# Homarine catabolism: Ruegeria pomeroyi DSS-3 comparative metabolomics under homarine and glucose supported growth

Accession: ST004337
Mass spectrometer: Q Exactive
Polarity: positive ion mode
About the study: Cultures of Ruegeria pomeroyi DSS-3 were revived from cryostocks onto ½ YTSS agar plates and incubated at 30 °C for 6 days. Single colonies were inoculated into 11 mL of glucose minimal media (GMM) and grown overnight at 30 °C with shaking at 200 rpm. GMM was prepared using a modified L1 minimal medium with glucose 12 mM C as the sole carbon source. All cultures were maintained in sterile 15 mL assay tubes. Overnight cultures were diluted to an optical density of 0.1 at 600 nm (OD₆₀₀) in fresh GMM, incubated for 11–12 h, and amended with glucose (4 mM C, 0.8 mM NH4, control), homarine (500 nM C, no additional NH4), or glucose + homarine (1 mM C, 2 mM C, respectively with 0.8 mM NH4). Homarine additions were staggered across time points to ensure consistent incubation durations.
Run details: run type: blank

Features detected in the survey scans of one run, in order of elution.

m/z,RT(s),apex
154.990,1428,1.2e5
143.048,1428,9.4e4
174.112,1428,3.2e4
196.017,1428,3.0e4
144.043,1428,2.0e4
109.065,1428,1.7e4
137.071,1428,1.6e4
95.024,1428,1.6e4
351.937,1429,3.4e4
247.983,1429,2.0e4
120.056,1429,1.8e4
256.166,1429,1.6e4
150.091,1429,1.5e4
86.097,1429,1.5e4
61.051,1430,2.0e4
251.978,1430,1.9e4
203.993,1430,1.8e4
127.075,1430,1.8e4
171.138,1430,1.7e4
158.081,1430,1.7e4
139.112,1430,1.5e4
71.050,1430,1.4e4
155.994,1431,2.0e4
60.067,1432,2.6e4
173.001,1432,2.4e4
84.012,1432,2.4e4
91.042,1432,1.9e4
230.085,1432,1.7e4
222.112,1432,1.7e4
94.546,1432,1.7e4
215.973,1432,1.6e4
105.045,1432,1.5e4
112.062,1433,2.6e4
220.925,1433,1.5e4
403.938,1434,2.1e4
244.934,1434,2.0e4
185.117,1434,1.6e4
136.947,1434,1.5e4
101.060,1435,2.6e4
327.944,1435,1.8e4
158.118,1435,1.4e4
142.996,1436,2.0e4
171.088,1436,1.8e4
127.106,1436,1.6e4
130.933,1437,5.6e4
61.051,1437,2.6e4
250.994,1437,1.9e4
83.015,1437,1.9e4
199.054,1437,1.7e4
181.122,1437,1.5e4
144.066,1438,1.7e4
199.169,1438,1.7e4
166.050,1438,1.7e4
198.149,1438,1.7e4
102.013,1439,2.6e4
183.101,1439,1.9e4
204.124,1439,1.6e4
121.973,1440,2.0e4
125.096,1440,1.9e4
109.065,1440,1.9e4
188.942,1440,1.9e4
225.207,1440,1.8e4
146.092,1440,1.8e4
89.035,1440,1.7e4
163.075,1440,1.6e4
183.088,1440,1.5e4
157.979,1441,1.9e4
198.008,1441,1.4e4
95.019,1442,7.3e4
419.915,1442,2.3e4
127.075,1442,2.2e4
95.044,1442,2.0e4
115.076,1442,2.0e4
267.976,1442,1.6e4
327.944,1443,1.8e4
202.144,1443,1.7e4
120.056,1444,2.5e4
143.048,1444,1.2e5
77.039,1444,3.9e4
244.191,1444,2.3e4
188.128,1444,2.2e4
123.117,1444,2.2e4
119.036,1444,2.1e4
300.966,1444,1.9e4
113.079,1444,1.8e4
123.081,1444,1.7e4
158.081,1444,1.6e4
137.082,1445,9.9e4
60.067,1445,3.1e4
253.965,1445,2.7e4
157.086,1445,2.7e4
140.118,1445,2.4e4
161.059,1445,2.3e4
108.058,1445,2.0e4
182.031,1445,2.0e4
156.983,1445,1.9e4
166.071,1445,1.8e4
199.949,1445,1.8e4
123.067,1445,1.7e4
273.960,1446,3.2e4
